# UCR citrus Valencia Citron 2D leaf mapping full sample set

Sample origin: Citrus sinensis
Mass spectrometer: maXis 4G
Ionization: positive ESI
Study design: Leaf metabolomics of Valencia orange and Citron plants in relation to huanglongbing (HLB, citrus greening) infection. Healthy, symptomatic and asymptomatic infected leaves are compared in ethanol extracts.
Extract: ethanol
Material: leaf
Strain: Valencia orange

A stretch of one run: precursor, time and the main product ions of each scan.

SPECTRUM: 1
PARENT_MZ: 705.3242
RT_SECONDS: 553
|Ion m/z|intensity|
|---:|---:|
|210.118|8|
|447.207|13|
|475.212|42|
|476.230|8|
|535.229|30|
|536.241|16|
|580.255|8|
|608.252|100|
|609.259|39|
|610.267|14|

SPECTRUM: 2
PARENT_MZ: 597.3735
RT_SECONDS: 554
|Ion m/z|intensity|
|---:|---:|
|132.086|6|
|189.002|6|
|247.129|7|
|303.148|12|
|317.199|6|
|373.228|10|
|374.216|6|
|410.088|8|
|531.105|6|
|597.378|100|

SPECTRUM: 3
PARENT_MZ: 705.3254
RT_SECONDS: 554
|Ion m/z|intensity|
|---:|---:|
|433.194|9|
|475.169|7|
|475.214|20|
|476.215|18|
|507.256|16|
|535.229|9|
|549.250|8|
|608.262|100|
|609.266|33|
|609.447|8|

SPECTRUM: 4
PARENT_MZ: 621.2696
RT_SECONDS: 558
|Ion m/z|intensity|
|---:|---:|
|404.154|8|
|433.196|8|
|447.214|10|
|460.191|8|
|461.203|9|
|519.221|11|
|521.263|9|
|547.239|21|
|593.287|12|
|621.270|100|

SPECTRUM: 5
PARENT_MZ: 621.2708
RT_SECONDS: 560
|Ion m/z|intensity|
|---:|---:|
|431.177|5|
|433.205|5|
|461.197|4|
|519.232|5|
|521.252|5|
|547.230|8|
|548.235|5|
|593.270|11|
|619.259|7|
|621.268|100|

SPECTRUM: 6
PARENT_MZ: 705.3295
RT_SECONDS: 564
|Ion m/z|intensity|
|---:|---:|
|447.219|14|
|475.212|26|
|476.222|12|
|535.226|20|
|536.239|12|
|548.254|11|
|549.243|9|
|608.263|100|
|609.267|51|
|610.266|15|

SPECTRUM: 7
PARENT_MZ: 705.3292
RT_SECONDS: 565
|Ion m/z|intensity|
|---:|---:|
|447.218|7|
|448.219|8|
|475.207|18|
|476.218|16|
|535.230|30|
|536.231|9|
|607.254|12|
|608.262|100|
|609.266|39|
|610.263|10|

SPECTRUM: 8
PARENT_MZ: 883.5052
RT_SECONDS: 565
|Ion m/z|intensity|
|---:|---:|
|93.068|4|
|281.106|4|
|322.124|4|
|450.723|4|
|465.209|9|
|627.253|16|
|628.277|5|
|721.427|4|
|722.443|4|
|883.500|100|

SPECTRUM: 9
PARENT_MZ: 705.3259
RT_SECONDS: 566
|Ion m/z|intensity|
|---:|---:|
|475.210|20|
|476.218|7|
|493.219|9|
|521.209|7|
|535.224|13|
|536.229|9|
|549.253|11|
|608.259|100|
|609.267|35|
|610.258|7|

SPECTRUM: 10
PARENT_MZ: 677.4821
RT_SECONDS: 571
|Ion m/z|intensity|
|---:|---:|
|156.102|12|
|274.050|12|
|351.913|9|
|389.219|9|
|480.807|11|
|527.046|11|
|576.671|10|
|597.227|8|
|675.457|12|
|677.484|100|

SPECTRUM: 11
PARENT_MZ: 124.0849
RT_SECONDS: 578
|Ion m/z|intensity|
|---:|---:|
|87.023|10|
|116.972|12|
|124.085|100|

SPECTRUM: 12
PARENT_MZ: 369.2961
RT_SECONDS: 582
|Ion m/z|intensity|
|---:|---:|
|119.084|7|
|217.036|3|
|253.146|5|
|277.227|6|
|335.134|4|
|369.296|100|

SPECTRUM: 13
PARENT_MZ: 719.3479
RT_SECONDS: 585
|Ion m/z|intensity|
|---:|---:|
|96.090|12|
|433.190|16|
|447.219|29|
|475.203|25|
|476.227|15|
|477.228|15|
|549.255|13|
|550.245|12|
|622.285|100|
|623.277|48|

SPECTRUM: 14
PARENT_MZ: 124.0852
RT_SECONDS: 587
|Ion m/z|intensity|
|---:|---:|
|97.957|10|
|115.960|6|
|124.083|100|

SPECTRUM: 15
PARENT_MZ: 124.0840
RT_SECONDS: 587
|Ion m/z|intensity|
|---:|---:|
|111.020|4|
|124.086|100|

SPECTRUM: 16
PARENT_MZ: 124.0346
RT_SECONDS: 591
|Ion m/z|intensity|
|---:|---:|
|103.197|21|
|124.033|100|

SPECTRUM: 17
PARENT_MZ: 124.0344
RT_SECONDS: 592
|Ion m/z|intensity|
|---:|---:|
|123.965|25|
|124.036|38|
|124.086|100|

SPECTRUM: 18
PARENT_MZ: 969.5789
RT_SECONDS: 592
|Ion m/z|intensity|
|---:|---:|
|174.053|10|
|273.099|9|
|313.281|10|
|497.302|16|
|552.272|20|
|659.370|32|
|660.373|11|
|773.964|11|
|966.551|10|
|969.578|100|

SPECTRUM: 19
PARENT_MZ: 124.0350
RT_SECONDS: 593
|Ion m/z|intensity|
|---:|---:|
|123.074|10|
|123.960|22|
|124.035|31|
|124.085|100|

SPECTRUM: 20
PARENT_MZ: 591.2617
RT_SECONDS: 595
|Ion m/z|intensity|
|---:|---:|
|416.189|2|
|446.249|5|
|459.211|4|
|459.259|4|
|473.234|4|
|474.239|6|
|487.249|7|
|531.256|3|
|532.247|8|
|591.261|100|

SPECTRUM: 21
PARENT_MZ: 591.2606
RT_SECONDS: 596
|Ion m/z|intensity|
|---:|---:|
|415.193|4|
|428.193|3|
|431.185|3|
|461.280|3|
|487.246|5|
|492.257|3|
|515.240|3|
|531.232|4|
|533.266|3|
|591.261|100|

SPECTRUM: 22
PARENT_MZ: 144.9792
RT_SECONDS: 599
|Ion m/z|intensity|
|---:|---:|
|121.965|100|
|122.964|5|
|131.958|16|
|144.980|34|

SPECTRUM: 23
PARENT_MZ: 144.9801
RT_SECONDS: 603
|Ion m/z|intensity|
|---:|---:|
|84.957|11|
|121.964|100|
|123.964|5|
|131.959|33|
|144.981|32|

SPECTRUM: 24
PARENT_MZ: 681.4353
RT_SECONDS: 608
|Ion m/z|intensity|
|---:|---:|
|133.099|6|
|161.128|6|
|182.986|7|
|331.191|11|
|333.198|6|
|353.279|14|
|387.220|13|
|544.628|7|
|679.431|6|
|681.433|100|

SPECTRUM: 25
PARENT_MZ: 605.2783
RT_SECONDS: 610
|Ion m/z|intensity|
|---:|---:|
|157.078|11|
|193.084|12|
|430.211|22|
|472.240|14|
|487.247|40|
|488.256|11|
|531.233|24|
|532.238|12|
|533.255|27|
|605.273|100|

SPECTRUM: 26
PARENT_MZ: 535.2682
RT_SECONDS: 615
|Ion m/z|intensity|
|---:|---:|
|419.218|4|
|420.221|4|
|433.201|6|
|434.237|6|
|435.251|6|
|447.213|11|
|448.216|4|
|507.274|6|
|508.275|4|
|535.268|100|

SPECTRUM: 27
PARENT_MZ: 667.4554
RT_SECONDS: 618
|Ion m/z|intensity|
|---:|---:|
|133.065|13|
|317.210|26|
|318.214|17|
|331.209|12|
|375.318|12|
|442.194|13|
|507.131|16|
|625.272|11|
|665.329|13|
|667.456|100|

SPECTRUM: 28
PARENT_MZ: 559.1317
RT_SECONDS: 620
|Ion m/z|intensity|
|---:|---:|
|151.108|4|
|181.085|3|
|217.852|4|
|276.209|4|
|288.017|4|
|343.908|3|
|373.098|8|
|394.227|5|
|556.297|4|
|559.130|100|

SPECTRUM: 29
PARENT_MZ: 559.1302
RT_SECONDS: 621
|Ion m/z|intensity|
|---:|---:|
|149.051|3|
|225.061|4|
|245.031|4|
|268.994|3|
|359.060|3|
|373.097|8|
|374.081|3|
|383.924|3|
|417.332|4|
|559.132|100|

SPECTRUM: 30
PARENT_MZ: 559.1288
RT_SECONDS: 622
|Ion m/z|intensity|
|---:|---:|
|212.078|3|
|214.111|5|
|226.064|3|
|269.178|3|
|349.673|3|
|357.065|6|
|397.314|3|
|421.253|4|
|446.124|3|
|559.131|100|

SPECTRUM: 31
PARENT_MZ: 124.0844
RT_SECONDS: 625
|Ion m/z|intensity|
|---:|---:|
|80.928|6|
|82.925|5|
|83.056|7|
|108.065|6|
|124.086|100|

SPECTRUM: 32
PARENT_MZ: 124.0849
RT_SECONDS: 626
|Ion m/z|intensity|
|---:|---:|
|95.088|7|
|99.989|5|
|107.023|5|
|124.084|100|

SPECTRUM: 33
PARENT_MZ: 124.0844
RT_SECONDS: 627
|Ion m/z|intensity|
|---:|---:|
|84.041|8|
|84.958|6|
|100.939|8|
|120.969|11|
|124.084|100|

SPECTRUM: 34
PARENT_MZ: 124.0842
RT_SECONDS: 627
|Ion m/z|intensity|
|---:|---:|
|106.937|10|
|124.084|100|

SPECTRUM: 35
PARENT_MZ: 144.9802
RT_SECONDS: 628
|Ion m/z|intensity|
|---:|---:|
|121.963|100|
|123.963|6|
|131.962|15|
|144.979|56|

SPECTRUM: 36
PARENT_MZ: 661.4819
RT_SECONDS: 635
|Ion m/z|intensity|
|---:|---:|
|121.096|5|
|123.126|4|
|138.907|5|
|361.193|5|
|383.199|4|
|441.197|4|
|485.770|4|
|533.406|5|
|641.453|4|
|661.487|100|

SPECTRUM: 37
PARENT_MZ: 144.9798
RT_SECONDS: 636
|Ion m/z|intensity|
|---:|---:|
|85.039|6|
|121.964|100|
|123.960|8|
|131.961|28|
|144.981|32|

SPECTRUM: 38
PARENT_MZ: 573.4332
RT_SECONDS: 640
|Ion m/z|intensity|
|---:|---:|
|235.128|3|
|297.901|3|
|299.241|3|
|301.157|3|
|368.123|3|
|375.148|3|
|561.194|3|
|568.471|3|
|569.504|3|
|573.431|100|

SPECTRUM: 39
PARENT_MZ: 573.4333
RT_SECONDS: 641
|Ion m/z|intensity|
|---:|---:|
|153.063|7|
|185.956|6|
|231.096|7|
|269.104|5|
|359.005|8|
|412.233|8|
|425.342|8|
|484.897|7|
|534.910|5|
|573.429|100|

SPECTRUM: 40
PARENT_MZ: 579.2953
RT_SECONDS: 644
|Ion m/z|intensity|
|---:|---:|
|239.141|12|
|262.135|10|
|395.211|7|
|434.248|8|
|436.241|9|
|461.230|13|
|522.275|8|
|561.282|24|
|562.305|11|
|579.290|100|

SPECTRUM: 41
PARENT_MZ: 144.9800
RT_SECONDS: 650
|Ion m/z|intensity|
|---:|---:|
|121.964|100|
|123.962|6|
|131.962|12|
|144.979|34|

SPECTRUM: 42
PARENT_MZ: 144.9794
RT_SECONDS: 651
|Ion m/z|intensity|
|---:|---:|
|121.963|100|
|123.964|8|
|131.961|16|
|144.979|35|

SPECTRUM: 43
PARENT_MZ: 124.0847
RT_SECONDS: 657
|Ion m/z|intensity|
|---:|---:|
|74.936|6|
|124.086|100|

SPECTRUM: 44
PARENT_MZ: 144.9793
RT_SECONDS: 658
|Ion m/z|intensity|
|---:|---:|
|121.964|100|
|123.965|7|
|131.957|17|
|144.979|42|

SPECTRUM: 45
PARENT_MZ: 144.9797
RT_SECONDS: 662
|Ion m/z|intensity|
|---:|---:|
|121.964|100|
|131.958|24|
|144.979|35|

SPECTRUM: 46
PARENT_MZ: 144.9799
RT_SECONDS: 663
|Ion m/z|intensity|
|---:|---:|
|121.964|100|
|123.961|9|
|131.957|25|
|144.982|23|

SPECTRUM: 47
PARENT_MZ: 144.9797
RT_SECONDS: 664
|Ion m/z|intensity|
|---:|---:|
|103.954|8|
|121.964|100|
|123.962|10|
|131.957|24|
|144.980|71|

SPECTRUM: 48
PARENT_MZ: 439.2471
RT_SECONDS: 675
|Ion m/z|intensity|
|---:|---:|
|129.035|3|
|163.145|3|
|167.035|2|
|261.218|3|
|389.704|5|
|396.998|3|
|397.085|3|
|421.311|4|
|437.214|6|
|439.246|100|

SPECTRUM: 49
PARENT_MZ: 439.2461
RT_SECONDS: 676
|Ion m/z|intensity|
|---:|---:|
|124.084|7|
|170.057|7|
|175.143|7|
|177.132|7|
|253.123|7|
|379.919|8|
|395.228|10|
|432.231|7|
|437.356|8|
|439.243|100|

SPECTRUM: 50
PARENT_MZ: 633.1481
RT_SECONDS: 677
|Ion m/z|intensity|
|---:|---:|
|104.036|7|
|184.880|7|
|266.967|10|
|285.006|10|
|286.001|7|
|343.135|9|
|356.065|14|
|357.069|10|
|373.099|13|
|633.148|100|

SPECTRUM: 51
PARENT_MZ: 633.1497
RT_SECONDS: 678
|Ion m/z|intensity|
|---:|---:|
|168.053|3|
|223.096|2|
|225.045|3|
|357.080|3|
|372.099|3|
|373.096|7|
|374.092|3|
|447.127|5|
|631.466|3|
|633.150|100|

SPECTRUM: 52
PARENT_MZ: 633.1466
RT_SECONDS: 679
|Ion m/z|intensity|
|---:|---:|
|209.081|12|
|246.085|10|
|261.127|9|
|289.155|11|
|356.924|10|
|372.092|11|
|479.394|11|
|630.499|11|
|631.367|10|
|633.153|100|

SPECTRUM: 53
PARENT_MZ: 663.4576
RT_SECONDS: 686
|Ion m/z|intensity|
|---:|---:|
|327.072|39|
|364.171|14|
|383.142|26|
|384.149|13|
|439.200|66|
|495.268|100|
|551.332|28|
|607.407|15|
|608.389|22|
|663.458|85|

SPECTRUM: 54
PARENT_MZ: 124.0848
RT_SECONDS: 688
|Ion m/z|intensity|
|---:|---:|
|84.054|3|
|116.961|7|
|119.961|4|
|124.086|100|

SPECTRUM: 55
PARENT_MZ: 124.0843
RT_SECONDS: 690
|Ion m/z|intensity|
|---:|---:|
|82.919|2|
|102.953|3|
|110.955|2|
|124.085|100|

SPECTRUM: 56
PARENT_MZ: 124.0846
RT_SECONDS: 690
|Ion m/z|intensity|
|---:|---:|
|121.966|2|
|124.084|100|

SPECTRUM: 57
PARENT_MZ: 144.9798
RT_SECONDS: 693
|Ion m/z|intensity|
|---:|---:|
|121.963|100|
|123.965|4|
|131.959|29|
|144.980|55|

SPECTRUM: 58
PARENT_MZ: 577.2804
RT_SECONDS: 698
|Ion m/z|intensity|
|---:|---:|
|406.209|17|
|421.239|28|
|422.233|16|
|476.228|17|
|477.227|16|
|503.243|78|
|504.255|18|
|549.279|61|
|550.291|18|
|577.277|100|

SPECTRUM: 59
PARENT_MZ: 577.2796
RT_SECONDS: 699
|Ion m/z|intensity|
|---:|---:|
|406.212|6|
|421.234|13|
|433.204|6|
|476.215|5|
|503.240|25|
|504.250|6|
|549.287|18|
|550.284|18|
|552.293|5|
|577.280|100|

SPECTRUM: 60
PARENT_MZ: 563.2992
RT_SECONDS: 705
|Ion m/z|intensity|
|---:|---:|
|405.212|7|
|419.214|5|
|433.204|4|
|435.255|8|
|447.212|8|
|461.236|4|
|507.276|5|
|535.264|8|
|536.274|6|
|563.302|100|

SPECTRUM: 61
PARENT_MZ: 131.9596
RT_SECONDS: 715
|Ion m/z|intensity|
|---:|---:|
|108.494|13|
|108.744|5|
|121.963|100|
|131.960|19|

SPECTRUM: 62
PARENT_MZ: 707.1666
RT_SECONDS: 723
|Ion m/z|intensity|
|---:|---:|
|223.064|3|
|226.037|6|
|346.784|3|
|408.780|3|
|430.084|3|
|447.110|3|
|562.999|4|
|643.401|3|
|647.486|5|
|707.169|100|

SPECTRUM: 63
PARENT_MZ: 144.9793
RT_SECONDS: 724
|Ion m/z|intensity|
|---:|---:|
|121.964|100|
|123.962|8|
|131.960|30|
|144.981|33|

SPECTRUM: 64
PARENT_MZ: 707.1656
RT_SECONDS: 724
|Ion m/z|intensity|
|---:|---:|
|223.059|3|
|284.029|2|
|301.054|2|
|356.064|2|
|372.102|4|
|430.073|2|
|445.118|3|
|446.118|2|
|448.110|3|
|707.168|100|

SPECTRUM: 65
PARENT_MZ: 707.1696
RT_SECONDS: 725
|Ion m/z|intensity|
|---:|---:|
|97.063|3|
|227.045|3|
|300.066|3|
|357.071|3|
|373.096|4|
|447.116|3|
|517.165|4|
|579.264|3|
|705.541|3|
|707.164|100|

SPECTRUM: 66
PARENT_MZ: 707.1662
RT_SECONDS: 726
|Ion m/z|intensity|
|---:|---:|
|179.143|7|
|225.047|11|
|255.155|7|
|304.842|7|
|347.321|7|
|393.218|8|
|446.128|7|
|476.917|8|
|563.054|9|
|707.171|100|

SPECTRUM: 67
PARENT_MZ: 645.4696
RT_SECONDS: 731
|Ion m/z|intensity|
|---:|---:|
|181.084|9|
|275.208|10|
|314.268|14|
|333.198|8|
|390.242|9|
|391.238|8|
|419.181|9|
|464.931|10|
|643.538|9|
|645.472|100|

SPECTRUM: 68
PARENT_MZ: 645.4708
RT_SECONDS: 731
|Ion m/z|intensity|
|---:|---:|
|139.035|8|
|207.129|7|
|257.241|11|
|333.212|17|
|389.228|17|
|485.416|8|
|519.408|24|
|600.521|9|
|643.533|8|
|645.474|100|

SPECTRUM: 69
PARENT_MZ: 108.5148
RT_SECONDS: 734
|Ion m/z|intensity|
|---:|---:|
|88.003|24|
|89.002|35|
|97.008|100|
|98.008|29|
|99.001|16|

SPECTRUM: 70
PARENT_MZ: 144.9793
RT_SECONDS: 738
|Ion m/z|intensity|
|---:|---:|
|121.964|100|
|123.963|10|
|131.959|18|
|144.979|31|

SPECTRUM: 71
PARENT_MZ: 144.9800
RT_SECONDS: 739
|Ion m/z|intensity|
|---:|---:|
|121.964|100|
|123.963|15|
|131.959|34|
|144.979|50|

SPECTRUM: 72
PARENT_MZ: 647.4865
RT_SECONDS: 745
|Ion m/z|intensity|
|---:|---:|
|171.112|8|
|335.224|19|
|336.221|8|
|377.278|7|
|390.817|9|
|391.242|17|
|443.348|8|
|519.405|8|
|561.738|9|
|647.489|100|

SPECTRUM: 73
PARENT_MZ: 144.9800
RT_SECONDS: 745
|Ion m/z|intensity|
|---:|---:|
|121.963|100|
|123.962|8|
|131.960|24|
|144.979|35|

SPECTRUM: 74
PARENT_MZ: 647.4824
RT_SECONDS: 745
|Ion m/z|intensity|
|---:|---:|
|83.087|11|
|209.116|11|
|219.031|13|
|284.824|21|
|335.213|18|
|336.220|21|
|391.248|17|
|404.879|12|
|432.401|13|
|647.484|100|

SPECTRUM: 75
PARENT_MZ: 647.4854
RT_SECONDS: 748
|Ion m/z|intensity|
|---:|---:|
|284.807|7|
|313.238|7|
|332.864|6|
|337.215|5|
|391.248|9|
|519.392|9|
|577.301|6|
|644.466|6|
|645.470|6|
|647.484|100|

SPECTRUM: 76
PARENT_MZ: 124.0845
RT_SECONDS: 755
|Ion m/z|intensity|
|---:|---:|
|83.059|2|
|124.084|100|

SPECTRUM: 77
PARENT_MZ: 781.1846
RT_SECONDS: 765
|Ion m/z|intensity|
|---:|---:|
|281.043|4|
|297.086|5|
|299.057|5|
|300.060|4|
|372.099|6|
|373.096|6|
|446.113|6|
|653.480|4|
|779.479|5|
|781.190|100|

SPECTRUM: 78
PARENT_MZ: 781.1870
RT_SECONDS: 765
|Ion m/z|intensity|
|---:|---:|
|223.058|7|
|225.043|6|
|286.008|4|
|356.068|4|
|371.093|7|
|372.096|8|
|373.104|5|
|430.093|4|
|505.103|5|
|781.189|100|

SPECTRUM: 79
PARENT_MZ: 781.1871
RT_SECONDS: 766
|Ion m/z|intensity|
|---:|---:|
|282.047|9|
|299.054|10|
|301.052|11|
|355.071|14|
|356.070|16|
|371.112|13|
|372.116|9|
|693.985|11|
|779.479|18|
|781.186|100|

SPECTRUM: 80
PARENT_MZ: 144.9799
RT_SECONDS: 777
|Ion m/z|intensity|
|---:|---:|
|121.964|100|
|123.960|9|
|131.959|34|
|144.979|54|

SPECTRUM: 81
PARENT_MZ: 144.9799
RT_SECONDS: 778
|Ion m/z|intensity|
|---:|---:|
|121.964|100|
|123.961|7|
|131.960|31|
|133.959|6|
|144.980|49|

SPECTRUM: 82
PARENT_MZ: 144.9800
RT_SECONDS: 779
|Ion m/z|intensity|
|---:|---:|
|121.964|100|
|123.962|8|
|131.959|18|
|144.980|42|

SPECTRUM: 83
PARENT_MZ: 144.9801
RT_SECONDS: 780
|Ion m/z|intensity|
|---:|---:|
|121.964|100|
|123.963|6|
|131.959|22|
|144.980|39|

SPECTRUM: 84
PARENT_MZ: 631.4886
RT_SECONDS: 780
|Ion m/z|intensity|
|---:|---:|
|168.034|9|
|275.153|9|
|310.320|9|
|319.226|21|
|375.255|10|
|507.410|10|
|627.289|9|
|629.324|9|
|629.551|9|
|631.494|100|

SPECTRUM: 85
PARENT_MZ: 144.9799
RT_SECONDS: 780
|Ion m/z|intensity|
|---:|---:|
|121.964|100|
|123.965|6|
|131.959|18|
|144.979|38|

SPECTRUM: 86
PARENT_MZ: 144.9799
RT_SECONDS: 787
|Ion m/z|intensity|
|---:|---:|
|121.963|100|
|131.959|23|
|144.979|40|

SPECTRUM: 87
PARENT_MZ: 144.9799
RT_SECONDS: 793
|Ion m/z|intensity|
|---:|---:|
|121.963|100|
|123.960|5|
|131.959|16|
|144.980|40|

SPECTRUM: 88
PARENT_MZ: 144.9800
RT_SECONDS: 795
|Ion m/z|intensity|
|---:|---:|
|121.964|100|
|123.963|5|
|131.960|23|
|144.980|32|

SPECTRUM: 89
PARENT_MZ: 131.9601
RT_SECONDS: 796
|Ion m/z|intensity|
|---:|---:|
|86.093|10|
|98.005|10|
|109.010|11|
|121.931|7|
|121.963|100|
|122.965|7|
|131.961|18|

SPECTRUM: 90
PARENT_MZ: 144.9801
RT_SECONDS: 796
|Ion m/z|intensity|
|---:|---:|
|121.964|100|
|123.962|7|
|131.959|19|
|144.980|34|

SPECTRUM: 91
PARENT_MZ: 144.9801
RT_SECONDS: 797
|Ion m/z|intensity|
|---:|---:|
|121.964|100|
|131.959|24|
|144.979|36|

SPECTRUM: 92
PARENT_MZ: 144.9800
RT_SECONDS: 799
|Ion m/z|intensity|
|---:|---:|
|121.964|100|
|122.966|4|
|123.964|5|
|131.960|28|
|144.980|33|

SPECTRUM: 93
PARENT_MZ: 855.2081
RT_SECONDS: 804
|Ion m/z|intensity|
|---:|---:|
|223.065|7|
|285.008|10|
|355.064|16|
|356.067|11|
|371.099|35|
|372.102|15|
|373.101|19|
|445.118|12|
|446.127|8|
|855.208|100|

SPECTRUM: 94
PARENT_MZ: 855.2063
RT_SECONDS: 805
|Ion m/z|intensity|
|---:|---:|
|285.017|15|
|286.010|14|
|355.067|24|
|356.069|23|
|371.099|17|
|372.100|32|
|373.100|27|
|445.112|15|
|447.120|20|
|855.211|100|

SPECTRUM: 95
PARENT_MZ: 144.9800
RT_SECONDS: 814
|Ion m/z|intensity|
|---:|---:|
|121.964|100|
|123.963|6|
|131.959|16|
|144.979|34|

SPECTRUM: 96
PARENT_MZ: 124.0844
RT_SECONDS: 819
|Ion m/z|intensity|
|---:|---:|
|79.047|1|
|83.057|1|
|115.957|1|
|124.085|100|

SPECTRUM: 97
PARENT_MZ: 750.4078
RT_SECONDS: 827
|Ion m/z|intensity|
|---:|---:|
|173.131|11|
|471.144|14|
|487.184|11|
|625.447|9|
|693.355|27|
|696.371|12|
|709.378|100|
|710.382|52|
|711.386|53|
|712.383|23|

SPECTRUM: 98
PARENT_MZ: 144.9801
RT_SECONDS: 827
|Ion m/z|intensity|
|---:|---:|
|121.964|100|
|123.962|7|
|131.960|21|
|144.979|38|

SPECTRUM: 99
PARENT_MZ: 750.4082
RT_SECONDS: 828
|Ion m/z|intensity|
|---:|---:|
|219.090|8|
|299.032|9|
|387.206|8|
|693.351|27|
|694.349|12|
|695.344|7|
|709.385|100|
|710.383|42|
|711.382|33|
|712.379|11|

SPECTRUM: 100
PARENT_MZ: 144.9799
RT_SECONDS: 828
|Ion m/z|intensity|
|---:|---:|
|121.964|100|
|131.960|26|
|144.979|35|
